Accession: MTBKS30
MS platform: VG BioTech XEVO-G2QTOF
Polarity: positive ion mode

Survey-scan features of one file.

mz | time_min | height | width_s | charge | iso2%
995.491 | 7.00 | 1.3e3 | 3 | - | -
433.229 | 7.00 | 8.2e2 | 1 | 1 | -
423.286 | 7.00 | 7.9e2 | 1 | - | -
958.564 | 7.01 | 1.2e3 | 3 | - | -
976.565 | 7.01 | 7.1e2 | 3 | - | -
509.238 | 7.01 | 1.6e3 | 1 | - | -
532.320 | 7.01 | 7.2e2 | 1 | - | -
283.609 | 7.01 | 7.0e2 | 1 | - | -
959.575 | 7.02 | 7.1e2 | 1 | - | -
454.267 | 7.02 | 8.6e2 | 3 | - | -
436.256 | 7.02 | 1.2e3 | 3 | 1 | -
417.241 | 7.02 | 7.4e2 | 2 | - | -
516.332 | 7.02 | 1.7e3 | 3 | - | -
979.499 | 7.02 | 6.5e2 | 3 | 1 | -
453.263 | 7.03 | 2.2e3 | 3 | - | -
975.551 | 7.03 | 1.3e3 | 1 | - | -
996.498 | 7.03 | 6.2e2 | 2 | - | -
268.179 | 7.03 | 1.3e3 | 2 | 1 | -
959.562 | 7.03 | 8.4e2 | 1 | - | -
509.231 | 7.03 | 1.7e3 | 2 | - | -
995.507 | 7.03 | 8.2e2 | 1 | - | -
975.561 | 7.04 | 1.2e3 | 1 | - | -
489.317 | 7.04 | 6.7e2 | 1 | - | -
509.225 | 7.04 | 1.5e3 | 1 | - | -
447.219 | 7.05 | 8.9e2 | 1 | - | -
158.962 | 7.05 | 6.6e2 | 15 | - | -
265.164 | 7.06 | 6.3e2 | 1 | - | -
489.310 | 7.06 | 7.7e2 | 1 | 1 | -
471.279 | 7.06 | 9.0e2 | 2 | - | -
451.247 | 7.07 | 6.8e2 | 2 | - | -
532.337 | 7.08 | 7.1e2 | 1 | - | -
532.331 | 7.09 | 7.0e2 | 1 | - | -
435.247 | 7.10 | 6.5e2 | 1 | - | -
283.168 | 7.10 | 8.1e2 | 2 | - | -
487.271 | 7.12 | 1.3e3 | 3 | - | -
451.252 | 7.12 | 6.4e2 | 3 | - | -
286.186 | 7.12 | 7.3e2 | 1 | - | -
527.237 | 7.13 | 7.6e2 | 2 | - | -
311.204 | 7.13 | 9.0e2 | 2 | - | -
486.281 | 7.14 | 8.4e2 | 1 | - | -
525.232 | 7.14 | 6.5e2 | 1 | - | -
311.199 | 7.14 | 6.2e2 | 1 | - | -
471.274 | 7.15 | 2.2e3 | 6 | - | -
488.295 | 7.16 | 7.9e2 | 1 | - | -
487.275 | 7.16 | 6.6e2 | 2 | - | -
485.253 | 7.17 | 2.0e3 | 3 | 1 | 18
435.254 | 7.17 | 1.7e3 | 4 | - | -
977.562 | 7.17 | 1.0e3 | 2 | - | -
527.238 | 7.18 | 8.8e2 | 2 | - | -
534.345 | 7.18 | 7.5e2 | 1 | - | -
975.548 | 7.18 | 6.4e2 | 1 | - | -
506.314 | 7.18 | 1.1e3 | 1 | - | -
283.171 | 7.18 | 1.9e3 | 4 | - | -
485.257 | 7.18 | 9.3e2 | 2 | - | -
977.548 | 7.18 | 9.0e2 | 1 | - | -
171.102 | 7.18 | 1.6e3 | 3 | 1 | -
435.258 | 7.19 | 1.8e3 | 1 | - | -
301.180 | 7.19 | 1.4e3 | 3 | - | -
435.246 | 7.19 | 1.6e3 | 1 | - | -
265.159 | 7.19 | 8.3e2 | 3 | - | -
975.474 | 7.20 | 7.6e2 | 0 | - | -
487.286 | 7.20 | 1.2e3 | 1 | - | -
281.157 | 7.22 | 9.4e2 | 2 | 1 | -
955.563 | 7.22 | 1.3e3 | 1 | - | -
295.207 | 7.22 | 9.5e2 | 3 | - | -
203.181 | 7.23 | 9.4e2 | 5 | - | -
397.217 | 7.23 | 1.3e3 | 3 | 1 | -
976.467 | 7.23 | 2.1e3 | 4 | - | -
254.087 | 7.23 | 7.0e2 | 4 | - | -
956.537 | 7.24 | 1.2e3 | 2 | - | -
281.150 | 7.24 | 7.4e2 | 1 | - | -
515.322 | 7.24 | 1.2e3 | 5 | 1 | -
977.469 | 7.25 | 1.2e3 | 2 | - | -
281.156 | 7.25 | 1.0e3 | 2 | - | -
509.222 | 7.25 | 6.9e2 | 3 | 1 | -
263.144 | 7.25 | 7.7e2 | 3 | - | -
453.255 | 7.25 | 1.2e3 | 1 | - | -
453.268 | 7.25 | 8.3e2 | 1 | - | -
437.269 | 7.26 | 1.7e3 | 4 | - | -
956.529 | 7.26 | 6.6e2 | 1 | - | -
397.216 | 7.26 | 8.1e2 | 2 | - | -
416.237 | 7.27 | 1.2e3 | 2 | - | -
975.449 | 7.27 | 9.5e2 | 2 | - | -
452.247 | 7.30 | 8.0e2 | 1 | - | -
507.217 | 7.31 | 1.3e3 | 3 | - | -
452.253 | 7.32 | 6.2e2 | 2 | - | -
158.963 | 7.33 | 6.5e2 | 8 | - | -
487.286 | 7.34 | 7.3e2 | 3 | 1 | -
433.233 | 7.34 | 1.1e3 | 1 | - | -
507.208 | 7.35 | 7.7e2 | 1 | - | -
283.170 | 7.35 | 1.9e3 | 4 | - | -
231.252 | 7.36 | 9.0e2 | 3 | - | -
312.207 | 7.36 | 1.3e3 | 1 | - | -
527.230 | 7.37 | 8.4e2 | 1 | - | -
275.182 | 7.37 | 6.2e2 | 1 | - | -
499.234 | 7.37 | 1.5e3 | 3 | 1 | -
517.242 | 7.37 | 7.1e2 | 1 | - | -
534.351 | 7.38 | 1.0e3 | 2 | - | -
285.190 | 7.38 | 6.8e2 | 1 | - | -
417.243 | 7.38 | 1.9e3 | 3 | - | -
534.334 | 7.38 | 8.6e2 | 3 | - | -
977.539 | 7.38 | 1.2e3 | 1 | - | -
959.552 | 7.39 | 1.3e3 | 2 | - | -
994.596 | 7.39 | 8.0e2 | 2 | 1 | -
942.560 | 7.39 | 1.2e3 | 1 | - | -
433.237 | 7.39 | 6.6e2 | 2 | - | -
978.560 | 7.39 | 2.1e3 | 1 | 1 | 8
517.745 | 7.39 | 7.9e2 | 2 | - | -
761.381 | 7.39 | 7.5e2 | 2 | 1 | -
265.160 | 7.39 | 1.7e3 | 5 | - | -
994.584 | 7.39 | 7.8e2 | 2 | 1 | -
508.246 | 7.39 | 6.2e2 | 1 | - | -
284.615 | 7.39 | 2.3e3 | 4 | - | -
534.344 | 7.39 | 1.2e3 | 3 | 1 | -
275.180 | 7.39 | 6.4e2 | 1 | - | -
294.194 | 7.39 | 1.7e3 | 4 | - | -
960.556 | 7.39 | 9.8e2 | 3 | - | -
143.071 | 7.39 | 8.6e2 | 3 | - | -
1017.509 | 7.39 | 8.5e2 | 1 | - | -
285.613 | 7.40 | 1.2e3 | 3 | 2 | -
979.579 | 7.40 | 6.6e2 | 1 | 1 | -
943.560 | 7.40 | 6.4e2 | 2 | - | -
264.101 | 7.40 | 6.3e2 | 3 | 2 | -
508.241 | 7.40 | 7.3e2 | 2 | 2 | -
285.186 | 7.40 | 1.1e3 | 3 | - | -
169.087 | 7.40 | 1.3e3 | 5 | 1 | -
517.246 | 7.41 | 1.3e3 | 3 | 2 | -
305.127 | 7.41 | 7.3e2 | 4 | 2 | -
977.575 | 7.41 | 2.1e3 | 1 | - | -
959.569 | 7.41 | 7.5e2 | 1 | - | -
268.179 | 7.41 | 2.2e3 | 4 | - | -
285.118 | 7.41 | 9.0e2 | 2 | - | -
942.559 | 7.42 | 6.6e2 | 1 | - | -
959.555 | 7.43 | 1.0e3 | 1 | - | -
417.251 | 7.43 | 9.4e2 | 1 | - | -
509.233 | 7.43 | 7.0e2 | 3 | 1 | -
472.273 | 7.44 | 6.9e2 | 2 | - | -
149.024 | 7.44 | 1.7e3 | 4 | 1 | -
283.170 | 7.45 | 6.7e2 | 1 | - | -
177.056 | 7.45 | 1.8e3 | 4 | 1 | -
516.335 | 7.45 | 7.3e2 | 1 | - | -
265.159 | 7.45 | 1.1e3 | 1 | - | -
488.295 | 7.46 | 9.4e2 | 0 | - | -
265.162 | 7.46 | 8.2e2 | 1 | - | -
139.989 | 7.47 | 6.2e2 | 2 | - | -
316.284 | 7.52 | 9.0e2 | 1 | - | -
267.173 | 7.53 | 7.2e2 | 1 | - | -
453.265 | 7.53 | 1.5e3 | 4 | - | -
471.275 | 7.53 | 1.0e3 | 3 | - | -
488.298 | 7.54 | 7.8e2 | 3 | 1 | -
498.274 | 7.55 | 9.2e2 | 1 | - | -
316.286 | 7.56 | 2.2e3 | 3 | 1 | -
435.258 | 7.56 | 1.0e3 | 1 | - | -
267.176 | 7.57 | 7.8e2 | 4 | - | -
496.282 | 7.57 | 7.5e2 | 1 | - | -
532.315 | 7.59 | 6.5e2 | 3 | 1 | -
436.253 | 7.65 | 7.1e2 | 1 | - | -
516.332 | 7.66 | 9.1e2 | 4 | - | -
488.301 | 7.66 | 2.0e3 | 4 | - | -
453.257 | 7.66 | 8.7e2 | 1 | 1 | -
453.265 | 7.66 | 1.3e3 | 3 | - | -
509.228 | 7.66 | 8.8e2 | 2 | - | -
509.234 | 7.67 | 8.6e2 | 3 | - | -
489.307 | 7.67 | 6.3e2 | 3 | - | -
453.263 | 7.69 | 8.9e2 | 2 | - | -
172.170 | 7.70 | 1.1e3 | 3 | 1 | -
451.250 | 7.71 | 7.3e2 | 2 | - | -
469.251 | 7.76 | 6.6e2 | 1 | - | -
453.261 | 7.78 | 6.6e2 | 1 | - | -
433.238 | 7.78 | 2.1e3 | 4 | - | -
452.254 | 7.78 | 2.1e3 | 4 | - | -
469.259 | 7.79 | 1.2e3 | 5 | - | -
434.243 | 7.79 | 7.3e2 | 3 | - | -
184.985 | 7.79 | 7.1e2 | 5 | - | -
318.301 | 7.86 | 1.5e3 | 4 | - | -
267.174 | 7.88 | 1.0e3 | 1 | - | -
451.247 | 7.90 | 7.5e2 | 1 | - | -
433.239 | 7.90 | 1.3e3 | 4 | - | -
451.252 | 7.91 | 8.0e2 | 1 | - | -
184.988 | 7.92 | 6.2e2 | 7 | - | -
454.264 | 7.94 | 1.2e3 | 1 | - | -
516.334 | 7.95 | 1.5e3 | 7 | - | -
125.097 | 7.96 | 1.2e3 | 4 | - | -
435.254 | 7.96 | 9.4e2 | 2 | 1 | -
275.613 | 7.96 | 6.5e2 | 1 | - | -
959.567 | 7.96 | 6.4e2 | 2 | - | -
488.301 | 7.96 | 2.3e3 | 5 | 1 | -
268.180 | 7.96 | 9.7e2 | 3 | - | -
123.081 | 7.96 | 9.7e2 | 4 | - | -
275.609 | 7.96 | 8.6e2 | 3 | - | -
958.563 | 7.97 | 9.0e2 | 3 | - | -
417.242 | 7.97 | 8.6e2 | 3 | - | -
980.487 | 7.97 | 1.2e3 | 2 | 1 | -
986.597 | 7.97 | 1.1e3 | 2 | - | -
469.256 | 7.97 | 7.0e2 | 4 | - | -
296.122 | 7.97 | 1.1e3 | 3 | 2 | -
286.194 | 7.97 | 7.8e2 | 2 | - | -
987.604 | 7.98 | 7.1e2 | 1 | - | -
943.542 | 7.98 | 7.5e2 | 1 | - | -
958.541 | 7.99 | 6.2e2 | 2 | - | -
